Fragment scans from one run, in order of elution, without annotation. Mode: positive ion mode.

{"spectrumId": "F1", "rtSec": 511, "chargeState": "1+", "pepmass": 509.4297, "data": [[356.2000, 100], [478.3054, 29], [154.0361, 23], [491.2521, 8], [448.1918, 6]]}

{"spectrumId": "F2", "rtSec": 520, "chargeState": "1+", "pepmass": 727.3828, "data": [[669.3804, 100], [709.4463, 52], [667.4143, 52], [639.3240, 45], [645.3619, 38], [642.4081, 34], [695.4789, 31], [419.2580, 23], [629.5547, 23], [710.0700, 23], [175.0611, 21], [485.2704, 20], [708.5102, 20], [668.3524, 19], [546.3218, 17], [640.3450, 16], [470.4962, 16], [659.6127, 15], [337.2186, 15], [382.4083, 15], [641.5721, 15], [184.0875, 15]]}

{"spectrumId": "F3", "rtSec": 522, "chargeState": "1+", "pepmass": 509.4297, "data": [[356.2512, 100], [154.0519, 31], [478.3428, 31], [491.4120, 11], [123.0860, 4], [357.1416, 4], [198.0909, 4], [449.3264, 4]]}

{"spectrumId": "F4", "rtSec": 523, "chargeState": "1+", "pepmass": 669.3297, "data": [[369.1819, 100], [613.2679, 99], [557.2051, 53], [669.3304, 46], [313.1194, 29], [181.0258, 17], [283.1088, 12], [245.0933, 8], [501.1439, 4], [383.1974, 3]]}

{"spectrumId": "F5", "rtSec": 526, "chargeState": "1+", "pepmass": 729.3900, "data": [[671.3336, 100], [670.4321, 34], [669.3166, 10], [644.3431, 9], [711.5249, 8], [609.5831, 6], [593.4794, 5], [614.1401, 5], [607.3368, 4], [693.4460, 4], [429.2090, 4], [477.2028, 3], [691.2226, 3], [698.4935, 3]]}

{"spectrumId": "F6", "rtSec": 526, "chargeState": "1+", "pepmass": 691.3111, "data": [[691.3113, 100], [184.0730, 28], [185.0765, 2]]}

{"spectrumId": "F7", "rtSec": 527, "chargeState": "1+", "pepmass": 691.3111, "data": [[183.9842, 100], [633.3724, 11], [674.4318, 10], [673.4350, 8], [631.3514, 6], [185.0495, 4], [647.4665, 4], [635.2477, 3]]}

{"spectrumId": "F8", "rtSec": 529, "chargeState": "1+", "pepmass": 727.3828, "data": [[669.2189, 100], [727.3868, 67], [709.6127, 47], [667.5030, 42], [642.3932, 40], [607.4477, 33], [629.2764, 27], [403.2982, 19], [589.3779, 17], [683.3142, 15], [718.0372, 13], [609.3500, 12], [389.0900, 12], [664.3702, 12], [691.2018, 12], [415.1097, 11], [627.2162, 10], [327.2191, 10], [584.1585, 10], [164.9052, 10], [695.4011, 10], [367.1785, 8]]}

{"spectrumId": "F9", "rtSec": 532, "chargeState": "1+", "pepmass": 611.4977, "data": [[579.3970, 100], [418.3264, 97], [558.3719, 82], [593.4902, 68], [417.3565, 66], [526.2666, 40], [553.4476, 35], [594.4551, 27], [473.3765, 26], [551.2829, 23], [356.0039, 23], [548.4795, 20], [355.0366, 18], [369.1568, 18], [523.5316, 14], [433.3845, 13], [133.0188, 13], [555.1890, 12], [535.2933, 11], [442.3209, 11], [575.3999, 10], [552.3439, 9]]}

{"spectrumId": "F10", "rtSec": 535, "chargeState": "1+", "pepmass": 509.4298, "data": [[356.1725, 100], [449.1992, 38], [478.2737, 35], [154.0534, 34], [450.1796, 11], [448.1963, 10], [491.4450, 7], [123.0056, 4]]}

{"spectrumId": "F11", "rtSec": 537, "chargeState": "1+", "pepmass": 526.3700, "data": [[184.0731, 100], [104.1067, 41], [185.0766, 39], [526.3767, 28], [186.0774, 24], [105.1100, 13], [508.3658, 11], [507.3643, 3]]}

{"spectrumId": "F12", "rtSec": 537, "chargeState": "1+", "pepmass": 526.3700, "data": [[508.2899, 100], [507.3169, 54], [184.0026, 39], [185.0128, 15], [186.0401, 9], [506.4128, 4]]}

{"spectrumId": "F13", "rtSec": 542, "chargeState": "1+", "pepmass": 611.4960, "data": [[418.3571, 100], [558.4223, 83], [417.3796, 24], [593.4260, 23], [557.3445, 21], [594.3962, 15], [356.1512, 9], [524.2220, 8], [553.4182, 7], [576.5273, 7], [592.4947, 7], [566.7634, 7], [487.4946, 7], [355.1881, 6], [555.2620, 6], [579.5263, 5], [583.6053, 5], [313.3140, 5], [492.4351, 5], [442.2679, 4], [439.1106, 4], [284.3295, 4]]}

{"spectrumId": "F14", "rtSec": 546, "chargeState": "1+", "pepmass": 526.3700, "data": [[184.0730, 100], [104.1066, 46], [185.0766, 39], [526.3764, 35], [186.0773, 29], [105.1098, 15], [508.3654, 12]]}

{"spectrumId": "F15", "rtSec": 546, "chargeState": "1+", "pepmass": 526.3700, "data": [[508.2913, 100], [183.9960, 28], [507.3416, 25], [184.9877, 11], [185.9884, 7], [506.2923, 4]]}

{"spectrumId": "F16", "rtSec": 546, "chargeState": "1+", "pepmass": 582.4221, "data": [[283.2624, 100], [104.1067, 13], [354.1891, 9], [353.1908, 5], [438.3972, 4], [323.1725, 3], [198.1093, 3], [261.8989, 3], [302.9841, 3], [236.2063, 3]]}

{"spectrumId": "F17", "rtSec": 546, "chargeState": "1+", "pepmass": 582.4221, "data": [[524.3059, 100], [565.4071, 92], [526.1454, 20], [283.2949, 20], [564.4753, 12], [525.2188, 6], [527.2286, 5], [354.2663, 5], [546.5071, 4], [353.2274, 4]]}

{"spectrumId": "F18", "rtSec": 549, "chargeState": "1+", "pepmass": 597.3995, "data": [[219.1738, 100], [565.3820, 5]]}

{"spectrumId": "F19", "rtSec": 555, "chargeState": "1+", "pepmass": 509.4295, "data": [[356.2158, 100], [154.0417, 30], [478.3284, 29], [491.1998, 9], [357.2303, 6], [123.1468, 6], [449.2524, 3]]}

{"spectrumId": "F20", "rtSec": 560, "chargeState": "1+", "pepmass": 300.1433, "data": [[283.2965, 100], [282.2384, 87], [240.9390, 47], [264.1610, 26], [242.0952, 22], [240.0578, 19], [81.0995, 14], [199.0339, 13], [155.0130, 11], [154.1064, 10], [184.2109, 10], [247.0165, 9], [258.2310, 8], [239.0958, 7], [272.2541, 6], [259.0603, 5], [243.1858, 4], [208.1105, 4]]}

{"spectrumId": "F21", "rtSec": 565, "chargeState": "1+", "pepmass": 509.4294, "data": [[356.2078, 100], [478.4516, 35], [491.2889, 31], [154.0308, 25], [357.3195, 6], [368.2965, 6]]}

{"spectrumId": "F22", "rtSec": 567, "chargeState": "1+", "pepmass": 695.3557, "data": [[637.3944, 100], [677.3330, 26], [597.2683, 24], [453.2216, 22], [635.4277, 22], [553.3881, 21], [634.3806, 20], [575.2563, 17], [610.2246, 10], [636.4178, 10], [621.0439, 10], [663.4780, 10], [422.2821, 9], [584.3674, 7], [619.4620, 7], [669.0480, 7], [237.8748, 7], [678.3583, 7], [263.2942, 6], [441.2617, 6], [608.8749, 6], [354.9796, 5]]}

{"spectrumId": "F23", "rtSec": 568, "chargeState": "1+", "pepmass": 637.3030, "data": [[581.2034, 100], [393.0598, 61], [525.1628, 17], [469.0858, 17], [336.9885, 17], [413.0696, 8], [200.0967, 6], [363.2216, 5], [449.2553, 4], [307.1934, 3], [356.2842, 3]]}

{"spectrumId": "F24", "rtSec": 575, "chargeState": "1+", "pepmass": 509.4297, "data": [[356.1812, 100], [478.3188, 34], [154.0490, 27], [491.3532, 13], [435.1357, 6], [357.2050, 5], [451.2733, 4], [123.1012, 4], [181.1037, 4], [449.2589, 4], [240.1320, 3]]}

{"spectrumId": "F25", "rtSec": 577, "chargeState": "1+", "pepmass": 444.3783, "data": [[427.4388, 100], [341.1628, 86], [386.3851, 61], [412.4630, 54], [312.1311, 53], [370.0371, 53], [426.7311, 40], [263.2562, 35], [384.1846, 34], [387.1478, 32], [185.0972, 26], [394.3736, 25], [371.3038, 24], [206.1125, 23], [319.2074, 16], [168.0876, 16], [313.2816, 15], [156.0944, 15], [274.1721, 13], [342.9436, 11], [164.9273, 11], [345.3631, 11]]}

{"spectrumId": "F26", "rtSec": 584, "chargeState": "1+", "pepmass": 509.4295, "data": [[356.2560, 100], [478.3459, 32], [154.0656, 31], [240.0906, 7], [491.3503, 7], [181.0989, 7], [357.1493, 4], [123.0717, 4], [449.3609, 3], [184.0885, 3]]}

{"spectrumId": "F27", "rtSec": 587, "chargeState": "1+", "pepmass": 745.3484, "data": [[687.2083, 100], [727.3657, 46], [685.3334, 41], [686.4507, 32], [728.4855, 21], [660.2265, 8], [663.2406, 8], [684.2571, 3], [709.1978, 3]]}

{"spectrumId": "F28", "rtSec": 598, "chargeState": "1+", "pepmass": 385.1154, "data": [[163.0602, 100], [281.0507, 27], [181.0708, 12], [299.0609, 12], [149.0445, 8], [237.0790, 4], [297.0454, 4], [146.0923, 4], [385.1172, 4], [147.0655, 3]]}

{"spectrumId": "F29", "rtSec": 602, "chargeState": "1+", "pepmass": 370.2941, "data": [[123.0093, 100], [154.0715, 39], [199.1486, 23], [81.0754, 11], [98.0985, 10], [339.0782, 9], [217.2392, 7], [95.0537, 6], [135.0559, 5], [259.3050, 4], [287.2476, 4], [161.0717, 4], [353.2057, 4], [274.2487, 3]]}

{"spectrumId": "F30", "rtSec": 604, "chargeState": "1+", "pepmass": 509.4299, "data": [[356.1916, 100], [478.2768, 26], [154.0339, 26], [449.2932, 19], [491.4116, 11], [357.1298, 4], [123.0570, 3]]}

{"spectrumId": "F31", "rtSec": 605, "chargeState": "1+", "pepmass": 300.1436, "data": [[283.2713, 100], [282.1697, 80], [281.0776, 73], [240.1848, 41], [216.1152, 30], [183.1020, 29], [241.0264, 25], [272.2408, 24], [172.1222, 24], [162.0362, 24], [257.1760, 24], [107.9424, 22], [242.1552, 20], [201.1118, 20], [150.0316, 19], [147.9677, 18], [218.9624, 18], [81.0131, 16], [246.0233, 15], [99.9851, 14], [270.0375, 12], [210.1288, 11]]}

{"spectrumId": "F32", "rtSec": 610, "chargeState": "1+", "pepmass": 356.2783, "data": [[123.0808, 100], [140.0948, 85], [154.0565, 21], [199.1095, 17], [296.7939, 16], [81.0266, 13], [338.2250, 12], [339.1805, 10], [185.0509, 10], [325.0242, 9], [321.1589, 7], [95.1156, 7], [79.0450, 6], [299.0329, 6], [213.1657, 6], [297.9126, 4], [252.7697, 4], [270.8016, 4], [283.3507, 4], [203.1043, 4], [268.0261, 4], [141.0824, 4]]}

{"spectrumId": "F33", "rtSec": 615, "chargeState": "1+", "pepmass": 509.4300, "data": [[356.2630, 100], [478.3656, 30], [154.0371, 28], [491.4344, 7], [357.2689, 6], [449.2595, 5], [123.0461, 3]]}

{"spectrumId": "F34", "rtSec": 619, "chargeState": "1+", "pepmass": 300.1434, "data": [[283.2684, 100], [240.1636, 34], [243.1269, 29], [269.2186, 24], [240.9312, 19], [236.0092, 17], [282.2464, 16], [248.8421, 15], [259.0507, 15], [256.0987, 14], [200.0969, 13], [114.0796, 12], [258.1008, 9], [137.9941, 9], [268.2121, 7], [95.0156, 6], [151.1995, 6], [199.1804, 5]]}

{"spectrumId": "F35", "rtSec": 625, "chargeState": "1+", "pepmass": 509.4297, "data": [[356.2895, 100], [154.0950, 27], [478.3679, 23], [491.4074, 10], [357.3040, 6]]}

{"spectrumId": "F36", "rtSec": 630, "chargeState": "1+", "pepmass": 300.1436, "data": [[283.3089, 100], [256.2822, 24], [200.1114, 24], [241.0012, 21], [197.7858, 20], [199.1019, 17], [107.9608, 16], [87.1211, 13], [265.1867, 12], [128.0763, 11], [242.0939, 9], [229.1717, 9], [161.0917, 9], [106.1430, 9], [285.1214, 8], [180.1229, 8], [269.2787, 7], [226.2060, 7], [187.1905, 6], [230.1700, 6], [264.2427, 6], [92.9733, 4]]}

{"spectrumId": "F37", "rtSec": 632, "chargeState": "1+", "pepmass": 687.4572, "data": [[629.4077, 100], [419.2136, 49], [595.3782, 47], [533.2799, 30], [611.3710, 21], [581.3432, 17], [669.4061, 14], [420.1942, 8], [596.4319, 6], [313.1436, 5], [537.3436, 4], [672.5162, 3], [582.4404, 3]]}

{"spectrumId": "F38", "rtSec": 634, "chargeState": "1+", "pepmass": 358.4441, "data": [[358.4448, 100], [357.4388, 25], [358.2873, 2], [358.3542, 1], [358.1490, 1], [358.1886, 1], [358.2577, 1], [358.3751, 1]]}

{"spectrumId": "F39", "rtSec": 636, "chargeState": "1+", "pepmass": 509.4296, "data": [[356.2528, 100], [154.0458, 28], [478.3666, 23], [491.2835, 9], [477.5441, 3], [123.0776, 3], [492.3016, 3]]}

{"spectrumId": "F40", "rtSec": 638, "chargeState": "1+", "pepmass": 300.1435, "data": [[283.1253, 100], [282.2310, 77], [107.1051, 27], [254.1640, 26], [105.9597, 23], [240.2772, 23], [200.0545, 17], [242.1413, 13], [159.0311, 12], [266.1937, 11], [186.9599, 10], [258.0338, 10], [241.1348, 8], [271.2413, 8], [259.0681, 8], [215.1317, 7], [237.1601, 4]]}

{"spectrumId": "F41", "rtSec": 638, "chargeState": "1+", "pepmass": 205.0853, "data": [[205.0884, 100], [104.0700, 32], [105.0738, 20], [187.1113, 17], [131.8634, 11], [133.8273, 10], [97.8764, 10]]}

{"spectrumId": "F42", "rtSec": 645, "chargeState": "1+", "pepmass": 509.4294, "data": [[356.2249, 100], [154.0603, 24], [478.3538, 24], [491.4521, 7], [477.3168, 4], [123.0807, 4], [357.2313, 3]]}

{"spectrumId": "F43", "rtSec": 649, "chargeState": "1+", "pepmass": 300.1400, "data": [[283.2418, 100], [199.1331, 36], [148.1487, 27], [100.0844, 18], [140.9625, 16], [107.8728, 16], [178.1985, 15], [220.0932, 14], [223.0935, 13], [160.0302, 12], [210.0250, 10], [255.2265, 9], [212.0905, 7], [137.1107, 7], [265.1073, 6], [123.1054, 6], [266.2121, 5], [268.1632, 5], [143.1732, 4], [152.0544, 4]]}

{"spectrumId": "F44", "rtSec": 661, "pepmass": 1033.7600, "data": [[997.7477, 100], [948.5217, 24], [975.6299, 24], [951.2681, 23], [998.7036, 21], [915.5600, 20], [930.5606, 12], [845.3739, 11], [804.0406, 10], [974.6795, 9], [973.3943, 9], [991.6535, 8], [918.5391, 7], [721.2492, 7], [802.1359, 7], [976.6469, 6], [995.3851, 6], [647.6099, 6], [913.5380, 5], [949.2897, 5], [936.6865, 5], [863.2035, 4]]}

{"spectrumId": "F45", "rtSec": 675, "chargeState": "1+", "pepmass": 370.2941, "data": [[370.2991, 100], [123.0351, 85], [154.0734, 29], [199.1718, 23], [311.3756, 11], [81.1079, 9], [217.1246, 8], [98.0833, 7], [310.3737, 5], [339.3096, 5], [109.0267, 5], [149.1526, 4], [288.2177, 4], [161.1261, 4], [155.0813, 4], [243.2079, 3], [203.2252, 3], [233.2635, 3], [273.8949, 3], [135.0662, 3], [287.2283, 3]]}

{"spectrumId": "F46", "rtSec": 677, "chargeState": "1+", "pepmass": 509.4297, "data": [[356.1862, 100], [478.2963, 31], [154.0186, 26], [491.4561, 5], [123.0053, 4], [449.2918, 4]]}

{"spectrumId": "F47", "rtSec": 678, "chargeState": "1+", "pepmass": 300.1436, "data": [[282.0592, 100], [242.1013, 69], [200.2159, 65], [240.8304, 65], [283.2821, 60], [238.2595, 38], [157.0628, 37], [81.1032, 35], [106.0664, 32], [284.0145, 27], [214.9387, 24], [245.2747, 19], [256.0127, 17], [168.0695, 17], [263.0384, 14], [164.9575, 13], [242.9167, 12], [169.9717, 10]]}

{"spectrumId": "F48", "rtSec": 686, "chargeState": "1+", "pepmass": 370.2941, "data": [[123.0469, 100], [154.1443, 45], [199.1208, 31], [311.2357, 13], [339.2540, 11], [98.0797, 10], [217.2077, 8], [123.8667, 4]]}

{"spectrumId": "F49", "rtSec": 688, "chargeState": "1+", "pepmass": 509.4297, "data": [[356.2350, 100], [154.0526, 38], [478.3295, 27], [491.3106, 4], [123.0538, 4]]}

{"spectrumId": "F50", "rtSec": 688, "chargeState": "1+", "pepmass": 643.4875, "data": [[341.2057, 100], [339.1898, 27], [215.1269, 13], [486.5655, 8], [139.9303, 8], [475.3410, 8], [478.3493, 8], [372.8269, 7], [264.8040, 7], [378.2531, 7], [395.9385, 7], [609.5189, 7], [419.2285, 7], [355.1500, 7], [288.7566, 7], [293.2742, 6], [530.4910, 6]]}

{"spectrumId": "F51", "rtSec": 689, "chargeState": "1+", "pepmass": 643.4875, "data": [[643.4941, 100], [341.3002, 18], [626.6619, 12], [583.4038, 8], [625.4366, 7], [339.3271, 5], [561.3629, 4], [558.5239, 3], [585.4373, 3], [584.7089, 3], [429.3569, 2], [537.3360, 2], [579.7791, 2], [527.6385, 2], [613.0977, 2], [569.2872, 2], [616.3093, 2], [557.3359, 2], [475.3948, 1], [363.2404, 1], [545.5927, 1], [624.6415, 1]]}

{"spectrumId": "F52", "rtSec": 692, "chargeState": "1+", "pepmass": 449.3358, "data": [[431.2417, 100], [389.0885, 28], [417.3792, 27], [147.0652, 21], [159.1158, 15], [391.2107, 13], [413.3767, 11], [367.1586, 10], [399.2235, 10], [197.0559, 9], [337.3285, 8], [355.0940, 7], [407.2875, 6], [291.1944, 6], [348.7543, 6], [293.2087, 6], [364.4238, 5], [285.1153, 5], [111.0035, 5], [305.2515, 5], [147.9572, 5], [308.2241, 5]]}

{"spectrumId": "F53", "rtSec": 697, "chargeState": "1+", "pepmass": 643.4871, "data": [[339.1900, 100], [341.2055, 68], [184.0734, 59], [184.0034, 45], [107.8809, 44], [187.9205, 39], [358.9001, 38], [361.0675, 38], [592.8470, 38], [488.6884, 38], [103.9904, 36], [576.1927, 34]]}

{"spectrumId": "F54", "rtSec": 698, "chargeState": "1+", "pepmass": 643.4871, "data": [[626.3885, 100], [625.1896, 89], [561.2079, 77], [583.2321, 62], [585.1656, 43], [215.1255, 41], [339.2766, 36], [634.7677, 36], [429.2540, 35], [341.1316, 31], [608.4786, 30], [599.2145, 27], [537.1911, 25], [607.1724, 25], [558.4026, 24], [383.1982, 22], [605.5931, 22], [464.3027, 21], [471.0498, 18], [271.1039, 16], [601.4077, 16], [419.2055, 15]]}

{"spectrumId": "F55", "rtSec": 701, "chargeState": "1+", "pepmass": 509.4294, "data": [[356.2600, 100], [154.0368, 29], [478.3863, 24], [491.3507, 7], [357.2791, 4], [123.0673, 3]]}

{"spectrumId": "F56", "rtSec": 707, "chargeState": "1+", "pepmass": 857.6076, "data": [[801.2463, 100], [799.2084, 75], [797.1926, 63], [772.2621, 28], [741.2919, 28], [775.1522, 27], [770.4084, 24], [751.6046, 20], [821.6108, 20], [739.4518, 17], [681.4921, 15], [759.0941, 14], [794.0352, 12], [738.7072, 11], [639.4802, 11], [577.0494, 11], [780.8030, 11], [508.8473, 10], [625.5258, 10], [800.1431, 10], [701.5585, 10], [507.1560, 9]]}

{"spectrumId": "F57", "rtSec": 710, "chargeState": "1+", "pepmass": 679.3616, "data": [[619.4316, 100], [621.3737, 69], [662.5068, 46], [661.7441, 23], [620.4133, 20], [647.5297, 9], [660.7384, 9], [643.2776, 7], [566.3652, 7], [635.4282, 6], [595.2740, 6], [559.5926, 5], [288.1996, 5], [281.2731, 5], [335.4052, 4], [654.1166, 4], [539.4825, 4], [594.4749, 4], [478.5324, 3], [623.4496, 3], [333.3371, 3]]}

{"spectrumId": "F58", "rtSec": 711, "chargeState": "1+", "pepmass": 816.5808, "data": [[327.2525, 100], [215.1275, 59], [111.0438, 31], [429.2479, 27], [129.0545, 26], [541.3726, 19], [101.0594, 12], [197.1170, 8], [147.0650, 4], [283.1896, 3], [179.1063, 3]]}

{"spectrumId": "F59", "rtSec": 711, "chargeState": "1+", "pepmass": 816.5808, "data": [[799.3498, 100], [541.2726, 55], [327.1598, 35], [557.1727, 32], [669.1927, 28], [687.3204, 14], [651.2659, 7], [429.2440, 7], [797.7848, 5], [559.2899, 5]]}

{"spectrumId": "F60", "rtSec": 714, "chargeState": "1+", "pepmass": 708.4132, "data": [[621.3099, 100], [509.1836, 31], [184.0738, 19], [279.1122, 7], [335.1752, 7], [433.1555, 7], [565.2545, 6], [271.2051, 5], [222.9322, 4], [453.1216, 4], [243.1755, 4], [185.0786, 3], [267.1818, 3], [104.9653, 3], [117.8346, 3]]}

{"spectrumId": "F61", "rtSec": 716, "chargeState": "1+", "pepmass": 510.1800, "data": [[237.0791, 100], [239.0756, 76], [238.0798, 35], [223.0518, 9], [453.1208, 4], [313.0938, 4], [154.1590, 3]]}

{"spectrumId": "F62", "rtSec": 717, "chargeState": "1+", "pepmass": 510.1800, "data": [[461.0470, 100], [239.0626, 17], [237.0763, 15], [238.0773, 5], [356.3333, 4], [454.1616, 3], [453.0422, 3]]}

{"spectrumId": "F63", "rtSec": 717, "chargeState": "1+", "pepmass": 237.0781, "data": [[104.0862, 100], [219.1803, 40], [140.1106, 21], [138.1042, 16], [180.1992, 15], [159.0859, 12], [108.9318, 11], [171.1287, 9], [191.0941, 8], [167.0323, 8], [118.0796, 7], [144.0576, 7], [220.0458, 7], [149.1958, 4], [164.1418, 3]]}

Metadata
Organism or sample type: Homo sapiens
Mass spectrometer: LTQ Velos ETD
This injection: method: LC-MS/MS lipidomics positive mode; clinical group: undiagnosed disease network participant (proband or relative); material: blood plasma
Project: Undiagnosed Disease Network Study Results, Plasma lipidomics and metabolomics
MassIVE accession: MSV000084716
